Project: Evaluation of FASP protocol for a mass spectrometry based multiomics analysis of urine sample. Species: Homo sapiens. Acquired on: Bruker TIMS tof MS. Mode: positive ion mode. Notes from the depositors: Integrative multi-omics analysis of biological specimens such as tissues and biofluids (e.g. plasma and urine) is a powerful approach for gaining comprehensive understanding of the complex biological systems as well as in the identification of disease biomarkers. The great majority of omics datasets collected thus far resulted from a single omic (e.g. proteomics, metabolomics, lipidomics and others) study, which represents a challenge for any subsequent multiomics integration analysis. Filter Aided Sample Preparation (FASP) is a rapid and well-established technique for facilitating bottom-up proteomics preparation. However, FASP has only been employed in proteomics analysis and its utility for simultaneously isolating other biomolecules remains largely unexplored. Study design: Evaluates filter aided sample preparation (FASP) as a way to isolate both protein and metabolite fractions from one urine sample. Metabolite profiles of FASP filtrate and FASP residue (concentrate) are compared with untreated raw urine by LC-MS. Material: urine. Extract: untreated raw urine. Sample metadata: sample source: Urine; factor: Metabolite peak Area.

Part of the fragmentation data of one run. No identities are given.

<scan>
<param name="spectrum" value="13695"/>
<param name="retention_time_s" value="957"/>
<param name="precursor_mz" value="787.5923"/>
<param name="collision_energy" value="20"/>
<mz>124.9968 184.0702 185.0738 785.5739 787.5917</mz>
<i>0.043 1.000 0.076 0.030 0.085</i>
</scan>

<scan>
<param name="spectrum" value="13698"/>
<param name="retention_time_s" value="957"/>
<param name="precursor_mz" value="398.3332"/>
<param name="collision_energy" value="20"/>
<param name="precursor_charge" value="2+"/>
<mz>41.0379 45.0332 45.0405 46.0645 53.0022 55.0573 57.0693 60.0406 69.0692 73.0260 86.0942 97.0990 108.5313 124.9972 165.0886 175.1067 184.0704 185.0728 186.6596 262.2481 264.2655 265.2109 271.1471 362.8984 374.2408 382.3970 419.2726 428.2942</mz>
<i>0.249 0.840 0.177 0.211 0.101 0.165 1.000 0.211 0.173 0.262 0.135 0.240 0.068 0.633 0.422 0.148 0.793 0.397 0.042 0.148 0.160 0.101 0.131 0.042 0.084 0.152 0.190 0.084</i>
</scan>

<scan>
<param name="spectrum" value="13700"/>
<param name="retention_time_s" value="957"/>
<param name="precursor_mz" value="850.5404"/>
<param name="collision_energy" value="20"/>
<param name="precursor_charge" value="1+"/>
<mz>124.9969 148.9820 184.0676 207.7824 222.0827 438.2815 504.3348 577.5071 596.5330 597.4725 598.4714 599.5003 652.6057 667.5177 722.4715 724.4806 780.5419 781.5417 782.5342 783.5604 793.5785 808.5688 821.6331 826.5778 835.6577 848.5168 848.6028 850.5402</mz>
<i>0.296 0.316 0.382 0.401 0.237 0.237 0.283 0.270 0.243 0.717 0.243 0.493 0.250 0.276 0.309 0.408 0.454 0.263 0.467 0.460 0.224 0.533 0.211 0.211 0.211 0.460 0.217 1.000</i>
</scan>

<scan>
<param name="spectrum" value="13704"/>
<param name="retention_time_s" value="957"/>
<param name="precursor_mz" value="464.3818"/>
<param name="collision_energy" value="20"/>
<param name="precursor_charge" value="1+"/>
<mz>70.9733 86.9616 112.0485 184.0744 193.8524 199.9393 207.0265 267.1732 293.2065 353.6878 365.2255 377.1862 383.1992 385.1058 387.0732 399.3371 446.7588 449.2343 464.3819</mz>
<i>0.014 0.014 0.084 0.054 0.014 0.014 0.068 0.082 0.027 0.014 0.014 0.052 0.014 0.033 0.055 0.038 0.014 0.032 1.000</i>
</scan>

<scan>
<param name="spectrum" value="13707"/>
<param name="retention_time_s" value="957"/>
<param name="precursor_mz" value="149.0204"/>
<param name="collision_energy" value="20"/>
<mz>94.9827 104.0461 121.0257 121.0364</mz>
<i>0.155 0.155 1.000 0.931</i>
</scan>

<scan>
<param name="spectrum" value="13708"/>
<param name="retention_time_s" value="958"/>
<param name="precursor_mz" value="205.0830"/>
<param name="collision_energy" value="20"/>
<mz>41.8097 66.4761 79.0540 90.2487 92.4192 96.1505 112.1000 113.5625 151.8078</mz>
<i>0.170 0.170 1.000 0.170 0.170 0.170 0.170 0.170 0.170</i>
</scan>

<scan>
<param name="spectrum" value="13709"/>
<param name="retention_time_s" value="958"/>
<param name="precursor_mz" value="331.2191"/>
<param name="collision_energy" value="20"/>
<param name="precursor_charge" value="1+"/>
<mz>41.0530 43.0249 61.9527 69.0693 81.9785 93.1110 143.0834 153.9747 161.0878 163.0564 208.2467 264.8148 264.9375 316.7022 331.2216</mz>
<i>0.487 0.360 0.081 0.378 0.081 0.081 0.487 0.081 0.081 0.279 0.081 0.081 0.081 0.081 1.000</i>
</scan>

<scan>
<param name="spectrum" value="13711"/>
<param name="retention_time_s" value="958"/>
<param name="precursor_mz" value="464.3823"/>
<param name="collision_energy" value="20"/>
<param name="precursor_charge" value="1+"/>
<mz>57.9639 107.8804 115.1559 156.0740 183.8763 184.0720 189.1718 203.0269 250.0040 253.1979 292.1041 295.1367 298.0220 302.1827 325.7160 374.1037 375.6801 387.0734 405.3228 408.1638 409.0216 420.2806 424.1374 424.9658 444.3173 444.3899 453.7490 464.3823</mz>
<i>0.012 0.012 0.012 0.035 0.012 0.045 0.012 0.012 0.012 0.021 0.012 0.012 0.012 0.051 0.012 0.012 0.012 0.096 0.039 0.012 0.012 0.050 0.042 0.012 0.060 0.012 0.012 1.000</i>
</scan>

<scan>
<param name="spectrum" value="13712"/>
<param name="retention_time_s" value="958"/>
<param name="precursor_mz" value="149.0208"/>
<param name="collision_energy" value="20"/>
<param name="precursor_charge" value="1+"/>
<mz>50.6010 53.7753 57.4112 57.9341 77.6319 82.0113 103.2428 111.6345 134.4270 137.3585 138.5510</mz>
<i>0.219 0.219 0.219 1.000 0.219 0.219 0.219 0.219 0.219 0.219 0.219</i>
</scan>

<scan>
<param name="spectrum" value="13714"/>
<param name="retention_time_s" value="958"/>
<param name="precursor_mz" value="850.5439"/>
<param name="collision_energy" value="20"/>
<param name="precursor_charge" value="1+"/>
<mz>43.0539 140.0425 146.9792 148.9844 213.1468 257.9995 366.0553 439.2159 510.8464 575.4967 576.4993 577.5088 578.5116 597.4774 598.4765 599.4924 666.5664 721.4608 722.4695 752.1497 780.5386 781.5425 781.6241 782.3768 782.5561 848.5292 848.6504 850.5422</mz>
<i>0.351 0.418 1.000 0.373 0.284 0.313 0.254 0.261 0.321 0.828 0.269 0.492 0.702 0.627 0.649 0.925 0.261 0.485 0.254 0.269 0.687 0.978 0.246 0.410 0.530 0.821 0.478 0.388</i>
</scan>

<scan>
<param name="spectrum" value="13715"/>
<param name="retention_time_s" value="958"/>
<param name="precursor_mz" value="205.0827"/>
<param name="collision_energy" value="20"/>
<mz>41.0469 56.0274 58.9625 113.9850 136.8285 186.1145</mz>
<i>1.000 1.000 1.000 1.000 1.000 1.000</i>
</scan>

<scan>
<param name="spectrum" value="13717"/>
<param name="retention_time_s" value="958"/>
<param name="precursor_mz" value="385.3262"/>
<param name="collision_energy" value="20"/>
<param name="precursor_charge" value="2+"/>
<mz>41.0380 52.7521 55.0529 57.0691 65.5566 68.0576 75.9516 84.2713 98.9834 103.9627 123.6176 125.3572 127.6908 129.2139 141.0374 141.6784 143.2373 148.0168 158.6098 184.0685 185.0696 262.2500 264.2639 321.2108 345.1303 369.3937 387.2434 387.3990</mz>
<i>0.299 0.061 0.245 1.000 0.061 0.292 0.061 0.061 0.190 0.061 0.061 0.061 0.061 0.061 0.061 0.061 0.061 0.061 0.061 0.456 0.224 0.156 0.551 0.150 0.218 0.238 0.170 0.143</i>
</scan>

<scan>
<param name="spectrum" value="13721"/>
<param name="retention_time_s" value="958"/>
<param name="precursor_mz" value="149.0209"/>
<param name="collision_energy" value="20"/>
<mz>53.0021 65.0353 105.0295 109.9768</mz>
<i>0.787 1.000 0.148 0.148</i>
</scan>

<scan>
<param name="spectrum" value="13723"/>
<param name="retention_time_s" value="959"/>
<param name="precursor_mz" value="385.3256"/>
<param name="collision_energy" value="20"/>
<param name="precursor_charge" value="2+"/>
<mz>43.0528 46.2191 55.0536 60.2732 71.0697 81.0760 86.0261 86.1311 130.0464 150.2182 155.4233 159.6587 159.8911 166.5088 184.0689 209.0549 221.1980 236.2331 241.9465 254.9739 262.2511 264.2625 264.2904 264.3241 285.1298 289.8895 368.3801 418.3019</mz>
<i>0.260 0.062 0.370 0.062 0.541 0.062 0.062 0.062 0.267 0.062 0.062 0.062 0.062 0.062 1.000 0.192 0.062 0.260 0.226 0.062 0.288 0.315 0.233 0.164 0.062 0.062 0.247 0.199</i>
</scan>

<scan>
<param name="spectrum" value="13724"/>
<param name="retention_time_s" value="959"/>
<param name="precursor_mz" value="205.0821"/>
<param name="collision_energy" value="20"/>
<mz>43.9909 59.0772 64.9270 105.0424 120.9860</mz>
<i>0.500 0.500 1.000 0.500 0.500</i>
</scan>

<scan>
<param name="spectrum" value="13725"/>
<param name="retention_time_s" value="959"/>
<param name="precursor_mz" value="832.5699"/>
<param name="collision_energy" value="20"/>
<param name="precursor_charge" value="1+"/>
<mz>124.9984 143.0826 146.9798 171.1159 184.0694 225.0960 245.2229 347.2173 374.2068 577.5080 608.5643 626.5110 629.5366 648.4883 649.5092 650.5082 650.5720 651.5801 652.5818 653.5948 774.5685 781.1904 783.5602 790.5574 830.5438 830.6533 830.7115 832.5679</mz>
<i>0.183 0.146 0.691 0.262 0.917 0.153 0.110 0.252 0.143 0.123 0.116 0.259 0.176 0.189 0.475 0.196 0.458 0.209 0.173 0.199 0.209 0.116 0.113 0.140 0.116 0.123 0.120 1.000</i>
</scan>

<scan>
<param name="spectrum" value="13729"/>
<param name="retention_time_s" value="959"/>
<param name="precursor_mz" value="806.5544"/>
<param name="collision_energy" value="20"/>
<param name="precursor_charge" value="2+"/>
<mz>86.0950 109.0987 146.9789 184.0707 598.4815 600.4968 601.5150 603.5299 604.5281 623.4791 624.5568 625.5068 626.5859 648.5594 649.5128 750.5648 780.5421 781.5429 782.5588 804.5412 806.5555 808.5732 809.5723 809.6393 810.5900 832.5687 834.5776 835.6560</mz>
<i>0.063 0.059 0.416 1.000 0.061 0.067 0.075 0.134 0.073 0.093 0.122 0.126 0.092 0.056 0.061 0.070 0.108 0.068 0.084 0.137 0.253 0.544 0.138 0.248 0.154 0.056 0.085 0.099</i>
</scan>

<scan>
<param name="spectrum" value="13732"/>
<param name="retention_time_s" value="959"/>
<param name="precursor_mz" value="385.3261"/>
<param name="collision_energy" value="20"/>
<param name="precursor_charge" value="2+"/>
<mz>40.7514 43.0546 45.0332 50.1915 58.7346 60.0794 67.0516 71.4614 72.7721 86.0961 86.3319 86.7273 86.8459 87.0569 91.7270 102.4777 128.4308 133.9463 134.9651 167.2397 168.5431 184.0701 185.0742 192.7118 240.4888 264.2643 308.1622 387.2071</mz>
<i>0.036 0.182 0.206 0.040 0.036 0.275 0.223 0.036 0.036 0.089 0.077 0.036 0.036 0.045 0.036 0.036 0.036 0.036 0.036 0.036 0.036 1.000 0.109 0.036 0.036 0.344 0.146 0.134</i>
</scan>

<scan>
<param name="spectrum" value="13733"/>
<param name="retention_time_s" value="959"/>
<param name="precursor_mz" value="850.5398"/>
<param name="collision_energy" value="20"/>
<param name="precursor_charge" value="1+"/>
<mz>138.0524 143.1135 146.9790 184.0718 465.2302 467.2468 483.7376 504.3411 575.4973 576.4941 577.5062 597.4840 599.4996 599.6603 600.5003 656.8636 723.4845 752.5644 780.5101 780.5368 781.5453 782.5557 783.5526 784.5701 800.5268 840.9593 848.5394 850.5413</mz>
<i>0.656 0.456 1.000 0.645 0.378 0.411 0.456 0.444 0.367 0.733 0.444 0.633 0.667 0.500 0.633 0.378 0.433 0.467 0.411 0.933 0.867 0.622 0.355 0.378 0.378 0.400 0.789 0.833</i>
</scan>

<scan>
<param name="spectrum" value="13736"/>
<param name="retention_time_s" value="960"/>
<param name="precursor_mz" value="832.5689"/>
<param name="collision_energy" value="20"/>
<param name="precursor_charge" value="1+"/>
<mz>57.0677 100.1206 105.0669 146.9802 180.9601 184.0691 309.2785 341.2976 419.2527 609.5593 647.4894 648.4892 648.5587 649.5149 650.5100 650.5748 651.5104 652.5900 653.5870 659.6265 694.7911 736.3669 774.5713 776.5771 810.5226 810.5554 830.5633 832.5663</mz>
<i>0.173 0.208 0.216 0.318 0.188 0.271 0.165 0.133 0.122 0.157 0.227 0.161 0.357 0.365 0.349 0.208 0.231 0.686 0.380 0.141 0.145 0.137 0.153 0.239 0.125 0.184 0.125 1.000</i>
</scan>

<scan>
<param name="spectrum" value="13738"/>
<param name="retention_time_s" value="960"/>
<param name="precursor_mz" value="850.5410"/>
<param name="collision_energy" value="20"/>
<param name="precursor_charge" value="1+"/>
<mz>146.9792 147.9829 245.0139 275.9666 317.1129 465.2239 467.2438 494.1681 597.4878 598.4836 599.4869 600.4929 665.5604 668.5826 721.4679 722.4695 723.4833 724.4838 776.5790 780.5377 781.5463 782.5577 783.5521 784.5455 793.5554 798.5104 848.5363 850.5380</mz>
<i>0.778 0.330 0.165 0.193 0.170 0.267 0.290 0.165 0.580 0.205 0.562 0.205 0.256 0.188 0.347 0.290 0.369 0.364 0.273 0.500 0.432 0.585 0.290 0.170 0.176 0.256 0.244 1.000</i>
</scan>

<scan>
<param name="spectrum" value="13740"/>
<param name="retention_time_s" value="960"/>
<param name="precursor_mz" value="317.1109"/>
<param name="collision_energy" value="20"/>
<mz>40.9616 52.5696 56.9641 57.0709 71.1708 71.4880 72.0980 76.1572 82.7245 82.7488 84.1847 87.8197 88.3227 89.3313 92.0750 100.2654</mz>
<i>0.857 0.184 0.571 1.000 0.184 0.184 0.184 0.184 0.184 0.184 0.184 0.184 0.184 0.184 0.184 0.184</i>
</scan>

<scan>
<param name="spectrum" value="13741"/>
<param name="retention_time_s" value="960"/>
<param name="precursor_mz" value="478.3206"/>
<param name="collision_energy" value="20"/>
<mz>43.3273 47.1836 53.2625 61.1070 70.7273 96.3478 102.5795 128.0854 138.1258 142.2983 152.7854 168.5920 172.2854 178.9122 212.8237 234.0298 265.8952</mz>
<i>0.310 0.310 0.310 0.310 0.310 0.310 0.310 0.310 0.310 0.310 0.310 0.310 0.310 1.000 0.310 0.310 0.310</i>
</scan>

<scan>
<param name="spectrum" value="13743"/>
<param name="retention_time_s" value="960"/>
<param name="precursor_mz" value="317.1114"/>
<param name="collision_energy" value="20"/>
<mz>40.9599 61.0269 61.0383 75.0260 79.7736 85.0464 101.0597 126.8433 129.3998 156.0981 177.2555 182.7166 187.4420 189.7386 219.7837 220.9035 234.1909 236.8394 314.7194</mz>
<i>0.537 0.402 0.525 1.000 0.110 0.122 0.573 0.110 0.110 0.110 0.110 0.110 0.110 0.110 0.110 0.110 0.110 0.110 0.110</i>
</scan>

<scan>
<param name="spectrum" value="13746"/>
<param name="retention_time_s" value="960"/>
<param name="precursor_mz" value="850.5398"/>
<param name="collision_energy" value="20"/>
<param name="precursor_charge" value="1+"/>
<mz>86.0934 146.9794 147.9824 184.0713 241.2426 474.1552 575.4999 576.5025 596.5242 597.4752 598.4783 599.4908 600.4935 668.5797 721.4679 722.4642 723.4770 780.5441 781.5397 782.5417 782.5592 783.5541 783.5660 790.4726 795.5580 800.8330 848.5421 850.5457</mz>
<i>0.494 1.000 0.217 0.417 0.217 0.211 0.344 0.311 0.200 0.428 0.428 0.922 0.322 0.206 0.383 0.317 0.217 0.995 0.406 0.200 0.322 0.261 0.211 0.250 0.206 0.200 0.217 0.711</i>
</scan>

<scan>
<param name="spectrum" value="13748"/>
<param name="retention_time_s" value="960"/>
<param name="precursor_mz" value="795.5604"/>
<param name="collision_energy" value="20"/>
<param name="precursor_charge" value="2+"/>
<mz>57.0696 72.0789 146.9795 162.9513 184.0710 221.2163 424.6833 572.4680 575.4946 577.5081 723.4719 749.4965 757.5480 757.6143 761.5707 780.5377 780.6038 781.6047 782.5529 783.5500 795.5695 797.6135 798.5327 808.5693 809.6376 810.5886 812.6002 1192.1510</mz>
<i>0.070 0.064 0.495 0.082 1.000 0.073 0.064 0.060 0.112 0.112 0.056 0.096 0.064 0.061 0.068 0.229 0.064 0.061 0.211 0.133 0.070 0.133 0.095 0.274 0.063 0.069 0.099 0.069</i>
</scan>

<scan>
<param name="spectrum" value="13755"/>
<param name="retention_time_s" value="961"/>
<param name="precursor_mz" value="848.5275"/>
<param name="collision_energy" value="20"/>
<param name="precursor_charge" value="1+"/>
<mz>86.0973 146.9805 184.0696 275.9582 465.2266 575.4999 576.4965 577.5135 596.5283 597.4734 599.4896 600.4971 601.4990 610.5831 622.4786 635.3748 661.5359 686.6080 723.4769 724.5453 780.5411 781.5110 781.5438 782.5000 782.5543 828.0459 834.5761 848.5224</mz>
<i>0.173 0.935 0.327 0.243 0.192 0.257 0.210 0.336 0.140 0.575 0.673 0.150 0.187 0.173 0.229 0.159 0.140 0.178 0.491 0.159 0.215 0.201 0.159 0.182 0.313 0.201 0.238 1.000</i>
</scan>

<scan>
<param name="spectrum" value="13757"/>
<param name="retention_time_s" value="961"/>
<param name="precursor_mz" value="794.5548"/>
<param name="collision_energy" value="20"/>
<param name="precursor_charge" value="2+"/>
<mz>60.0807 69.0689 83.0824 146.9798 162.9525 184.0704 451.1386 465.2139 467.0250 525.3102 603.5270 605.5416 608.5516 625.5046 726.5516 780.5396 781.5214 781.5419 782.5524 783.5609 796.5136 796.5721 796.6029 804.5385 806.5519 808.5751 809.5687 810.5945</mz>
<i>0.151 0.162 0.129 0.504 0.183 1.000 0.137 0.137 0.146 0.151 0.129 0.208 0.129 0.146 0.148 0.660 0.172 0.194 0.450 0.407 0.270 0.159 0.197 0.140 0.154 0.388 0.135 0.132</i>
</scan>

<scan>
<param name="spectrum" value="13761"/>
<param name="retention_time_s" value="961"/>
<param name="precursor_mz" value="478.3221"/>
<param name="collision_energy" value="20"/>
<mz>49.0676 51.0604 53.0837 55.4443 62.8890 63.9303 65.9977 83.2959 83.7052 90.4041 92.0750 92.5205 93.4693 97.0310 235.1686 278.1817 312.8484 341.2050 347.8535 354.5396 399.5851 412.9216 428.3617 478.3212</mz>
<i>0.118 0.118 0.118 0.132 0.118 0.118 0.118 0.118 0.118 0.118 0.118 0.118 0.118 0.118 0.355 0.421 0.118 0.526 0.118 0.118 0.118 0.118 0.118 1.000</i>
</scan>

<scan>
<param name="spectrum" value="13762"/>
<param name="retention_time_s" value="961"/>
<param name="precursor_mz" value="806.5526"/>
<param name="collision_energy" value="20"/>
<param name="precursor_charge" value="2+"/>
<mz>43.0554 60.0792 146.9818 175.1446 184.0703 577.5122 598.4832 602.5139 603.5284 621.4734 623.4944 625.5109 626.5765 651.5091 653.5982 749.4973 780.5422 782.5535 804.5406 806.5531 808.5710 808.6170 809.5750 809.6409 810.5837 810.6422 832.5726 835.6494</mz>
<i>0.066 0.089 0.206 0.057 0.749 0.073 0.064 0.057 0.146 0.063 0.064 0.135 0.073 0.058 0.059 0.124 0.120 0.157 0.119 0.344 1.000 0.066 0.233 0.098 0.183 0.061 0.067 0.065</i>
</scan>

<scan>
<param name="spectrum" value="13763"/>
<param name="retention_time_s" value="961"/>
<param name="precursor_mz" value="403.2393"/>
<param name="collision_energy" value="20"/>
<mz>60.0925 86.0948 124.9968 148.1010 157.8151 180.0790 196.0139 205.7863 213.0694 217.1585 234.8721 253.0001 262.2533 279.1161 322.1408 324.1527 335.2530 336.8438 337.8571 399.3621 403.2380</mz>
<i>0.443 0.467 0.312 0.074 0.074 0.074 0.074 0.074 0.402 0.074 0.074 0.074 0.246 0.074 0.164 0.221 0.156 0.074 0.074 0.074 1.000</i>
</scan>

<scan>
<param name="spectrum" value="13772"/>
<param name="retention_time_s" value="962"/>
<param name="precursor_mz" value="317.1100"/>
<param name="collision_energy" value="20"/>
<mz>41.0367 47.2981 66.1612 75.0243 84.8899 94.4321 104.1647 133.2669 145.3556 146.1412 148.0972 154.8008 218.6314 220.5486 225.3973 279.7887 290.1411 298.0003 299.2416 300.6161</mz>
<i>1.000 0.147 0.147 0.738 0.147 0.147 0.147 0.147 0.147 0.147 0.147 0.147 0.983 0.147 0.147 0.147 0.147 0.147 0.147 0.197</i>
</scan>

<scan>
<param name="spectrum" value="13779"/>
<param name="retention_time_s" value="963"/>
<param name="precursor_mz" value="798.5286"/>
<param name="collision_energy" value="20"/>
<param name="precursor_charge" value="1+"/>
<mz>86.0929 111.1150 184.0710 185.0743 194.9997 216.1841 239.2322 357.1632 478.3354 575.5042 626.5782 724.4954 740.4590 748.5512 753.5338 757.4412 758.5527 761.6368 780.5402 781.5430 782.5500 785.5880 786.5839 796.4994 796.5261 796.5757 796.6050 798.5285</mz>
<i>0.030 0.025 1.000 0.023 0.039 0.023 0.023 0.025 0.025 0.023 0.038 0.024 0.025 0.024 0.027 0.032 0.039 0.030 0.038 0.056 0.041 0.023 0.022 0.021 0.037 0.024 0.052 0.102</i>
</scan>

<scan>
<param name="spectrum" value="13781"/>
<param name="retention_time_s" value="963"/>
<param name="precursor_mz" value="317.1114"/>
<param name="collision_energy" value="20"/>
<mz>58.8383 63.0013 65.5325 71.8486 74.3358 104.2674 154.4842 154.6679 161.3093 174.7866 175.5125 181.2282 184.0320 196.7606 225.8081 227.8533 237.6746 248.9489 254.0311 312.9152</mz>
<i>0.900 0.900 0.900 1.000 0.900 0.900 0.900 0.900 0.900 0.900 0.900 0.900 0.900 0.900 0.900 0.900 0.900 0.900 0.900 0.900</i>
</scan>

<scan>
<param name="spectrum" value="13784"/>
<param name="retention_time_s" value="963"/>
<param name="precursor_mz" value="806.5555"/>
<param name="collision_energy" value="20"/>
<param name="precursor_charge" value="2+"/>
<mz>43.0537 146.9792 184.0702 185.0737 263.2294 270.9683 601.5026 603.5215 621.4763 622.5345 623.4951 625.5112 649.5051 652.5941 749.4929 750.5640 780.5362 781.5327 782.5560 783.5510 806.5502 808.5703 808.6269 809.5717 809.6420 810.5875 832.5707 884.9795</mz>
<i>0.071 0.552 1.000 0.139 0.064 0.067 0.101 0.186 0.079 0.086 0.186 0.212 0.077 0.100 0.084 0.065 0.140 0.067 0.089 0.075 0.218 0.962 0.086 0.258 0.092 0.137 0.116 0.080</i>
</scan>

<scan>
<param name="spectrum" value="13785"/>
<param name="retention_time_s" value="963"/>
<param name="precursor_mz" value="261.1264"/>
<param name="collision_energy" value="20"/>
<mz>82.8947 84.9479 86.0874 125.9759 162.9223 198.9271 216.1452 261.1245</mz>
<i>0.033 0.033 0.033 0.094 0.033 0.033 0.033 1.000</i>
</scan>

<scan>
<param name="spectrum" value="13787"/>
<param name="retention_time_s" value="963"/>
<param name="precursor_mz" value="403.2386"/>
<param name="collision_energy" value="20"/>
<mz>56.0274 77.8758 97.0433 140.9812 142.8350 144.9731 166.8152 168.0742 184.0679 227.1568 243.2088 261.2156 298.2799 300.1531 322.1653 326.3631 326.9539 385.1836 388.9278 403.2378</mz>
<i>0.061 0.061 0.061 0.250 0.061 0.061 0.061 0.243 0.567 0.324 0.189 0.061 0.291 0.061 0.169 0.061 0.068 0.216 0.061 1.000</i>
</scan>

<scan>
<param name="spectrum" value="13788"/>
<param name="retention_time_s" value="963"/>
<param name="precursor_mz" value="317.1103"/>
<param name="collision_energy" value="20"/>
<mz>40.9605 43.0113 61.9330 86.1165 109.1003 148.0627 149.8929 193.1310 196.2407 202.2528 253.7556 256.2584 277.0822</mz>
<i>0.865 0.243 0.243 0.243 1.000 0.243 0.243 0.243 0.243 0.243 0.243 0.973 0.243</i>
</scan>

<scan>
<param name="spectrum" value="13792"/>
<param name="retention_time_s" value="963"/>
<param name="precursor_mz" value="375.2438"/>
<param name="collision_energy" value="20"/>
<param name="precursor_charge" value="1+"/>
<mz>44.0274 56.0589 57.0688 62.9863 72.0206 131.9203 154.9182 165.1042 245.2996 268.3355 284.2628 296.1206 320.3432 371.9424 375.2451</mz>
<i>0.011 0.046 0.116 0.011 0.011 0.011 0.011 0.011 0.011 0.011 0.043 0.047 0.011 0.011 1.000</i>
</scan>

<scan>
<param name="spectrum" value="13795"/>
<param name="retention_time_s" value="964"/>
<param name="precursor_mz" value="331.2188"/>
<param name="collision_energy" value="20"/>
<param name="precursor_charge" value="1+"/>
<mz>90.0845 101.9723 104.9973 126.1150 144.0398 148.0359 171.0540 178.0327 194.0276 219.9515 220.0680 240.2650 247.0996 259.7798 264.0991 331.2198</mz>
<i>0.069 0.069 0.069 0.069 0.069 0.069 0.069 0.069 0.069 0.069 0.069 0.313 0.252 0.069 0.069 1.000</i>
</scan>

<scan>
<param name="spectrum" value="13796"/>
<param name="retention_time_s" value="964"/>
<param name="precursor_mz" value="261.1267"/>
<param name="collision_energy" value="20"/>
<mz>65.9645 83.0093 127.9023 199.9659 220.8288 256.0089 261.1277</mz>
<i>0.062 0.458 0.062 0.062 0.062 0.062 1.000</i>
</scan>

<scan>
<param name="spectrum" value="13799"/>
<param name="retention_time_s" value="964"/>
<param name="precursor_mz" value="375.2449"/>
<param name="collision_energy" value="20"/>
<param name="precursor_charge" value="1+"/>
<mz>45.0319 80.9515 95.0716 101.9565 110.9697 111.0117 125.8751 161.0917 294.1058 296.1198 297.1250 302.9041 307.3187 320.3488 350.2049 350.8499 375.2444</mz>
<i>0.050 0.009 0.009 0.009 0.015 0.013 0.009 0.054 0.034 0.065 0.036 0.009 0.009 0.009 0.026 0.009 1.000</i>
</scan>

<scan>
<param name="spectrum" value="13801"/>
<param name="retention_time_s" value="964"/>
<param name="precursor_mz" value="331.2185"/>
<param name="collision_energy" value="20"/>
<mz>43.0536 46.9076 68.0967 82.0583 101.1297 102.9237 110.9166 118.9238 139.0469 232.8723 247.2018 252.3155 262.9509 278.7801 298.9996 331.2143</mz>
<i>1.000 0.143 0.143 0.143 0.143 0.143 0.143 0.143 0.492 0.143 0.714 0.143 0.143 0.143 0.143 0.952</i>
</scan>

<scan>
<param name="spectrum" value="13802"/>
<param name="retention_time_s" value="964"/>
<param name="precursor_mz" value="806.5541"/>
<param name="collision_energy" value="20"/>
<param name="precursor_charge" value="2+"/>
<mz>69.0701 86.0934 97.1022 124.9968 146.9788 161.1279 184.0698 599.4944 601.5097 603.5245 605.5364 621.4796 622.5402 624.5529 625.5070 626.5083 626.5694 652.5900 750.4982 780.5359 782.5545 804.5389 806.5540 808.5699 808.6079 809.5629 809.6381 810.5916</mz>
<i>0.081 0.079 0.083 0.119 0.563 0.075 0.570 0.089 0.102 0.231 0.109 0.110 0.119 0.114 0.133 0.087 0.115 0.106 0.098 0.102 0.116 0.212 0.337 1.000 0.090 0.214 0.214 0.087</i>
</scan>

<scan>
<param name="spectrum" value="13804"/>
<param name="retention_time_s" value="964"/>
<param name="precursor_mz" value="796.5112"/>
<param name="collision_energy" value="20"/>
<mz>86.0950 124.9966 146.9789 184.0709 186.0741 203.1749 215.1824 359.2371 575.4915 577.5098 584.5612 597.4803 598.4691 600.4926 603.5297 625.5041 626.5836 723.4735 761.5865 780.5413 782.5560 782.6310 783.5588 784.5621 787.6670 794.5890 794.6245 796.5087</mz>
<i>0.066 0.128 0.203 1.000 0.048 0.068 0.048 0.044 0.095 0.057 0.050 0.067 0.067 0.057 0.075 0.074 0.057 0.051 0.050 0.175 0.226 0.048 0.086 0.056 0.045 0.050 0.054 0.145</i>
</scan>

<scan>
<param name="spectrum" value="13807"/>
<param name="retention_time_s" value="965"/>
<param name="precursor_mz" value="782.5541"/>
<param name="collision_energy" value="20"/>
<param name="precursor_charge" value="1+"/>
<mz>43.0550 57.0690 71.0846 124.9974 137.1285 146.9797 184.0705 185.0722 239.2345 441.2299 465.2288 575.4934 576.4964 577.5118 578.5121 597.4771 599.4918 600.4980 721.4654 723.4774 760.5679 780.5398 782.5544</mz>
<i>0.024 0.043 0.022 0.068 0.023 0.427 1.000 0.060 0.042 0.021 0.029 0.063 0.046 0.066 0.046 0.104 0.120 0.074 0.058 0.053 0.029 0.448 0.768</i>
</scan>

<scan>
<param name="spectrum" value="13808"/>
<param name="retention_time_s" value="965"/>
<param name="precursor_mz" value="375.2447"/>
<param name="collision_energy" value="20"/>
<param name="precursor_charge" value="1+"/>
<mz>56.9631 104.9072 128.0607 157.9730 172.0710 195.0342 201.9087 202.8478 227.2416 242.0555 242.1252 257.9969 261.2201 278.9087 291.1889 296.1198 312.2948 334.2871 343.0801 353.4011 366.4521 375.2448</mz>
<i>0.009 0.009 0.041 0.033 0.009 0.053 0.009 0.009 0.009 0.024 0.035 0.009 0.045 0.009 0.048 0.023 0.037 0.009 0.009 0.009 0.009 1.000</i>
</scan>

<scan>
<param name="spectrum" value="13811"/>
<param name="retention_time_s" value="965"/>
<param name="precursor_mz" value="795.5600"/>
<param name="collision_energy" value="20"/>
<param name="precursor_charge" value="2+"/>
<mz>81.0771 146.9803 147.9842 166.0634 184.0705 185.0736 490.2307 597.4922 599.4920 649.5145 723.4821 780.5375 781.5308 782.5546 784.5614 795.5585 797.5175 797.6147 798.5252 798.6255 806.5502 808.5679 809.5734 809.6417 810.5880 813.6673 834.5761 1155.6404</mz>
<i>0.107 0.341 0.134 0.067 1.000 0.154 0.104 0.071 0.112 0.066 0.082 0.258 0.064 0.296 0.085 0.062 0.177 0.063 0.181 0.062 0.077 0.105 0.132 0.112 0.118 0.071 0.086 0.084</i>
</scan>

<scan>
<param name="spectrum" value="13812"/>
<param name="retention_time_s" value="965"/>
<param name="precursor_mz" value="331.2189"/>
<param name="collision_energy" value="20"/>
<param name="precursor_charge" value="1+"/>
<mz>58.0668 70.9045 84.1040 146.8641 169.9048 185.1081 193.0130 216.8853 224.1343 234.1020 255.9234 269.0161 319.7133 320.1857 331.2156</mz>
<i>0.678 0.103 0.103 0.103 0.103 0.103 0.103 0.103 0.103 0.103 0.103 0.299 0.103 0.103 1.000</i>
</scan>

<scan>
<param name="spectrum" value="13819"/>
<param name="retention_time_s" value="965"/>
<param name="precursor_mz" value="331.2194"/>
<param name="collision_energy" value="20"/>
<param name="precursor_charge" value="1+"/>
<mz>57.0684 84.9102 90.9578 244.9969 251.2332 288.0887 303.3419 311.3879 331.2177</mz>
<i>0.129 0.039 0.039 0.039 0.039 0.039 0.039 0.039 1.000</i>
</scan>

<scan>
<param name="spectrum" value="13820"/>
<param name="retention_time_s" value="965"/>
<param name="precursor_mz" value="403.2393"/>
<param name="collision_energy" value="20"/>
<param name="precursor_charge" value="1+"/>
<mz>42.0408 45.0322 71.0716 103.9082 142.8407 168.8350 184.0694 195.9369 206.8429 263.2537 264.2676 265.2646 278.0248 283.2585 322.1368 359.9343 363.7340 376.6739 400.7547 403.2415</mz>
<i>0.262 0.052 0.285 0.052 0.052 0.052 0.494 0.052 0.052 0.203 0.163 0.215 0.052 0.163 0.140 0.052 0.203 0.052 0.052 1.000</i>
</scan>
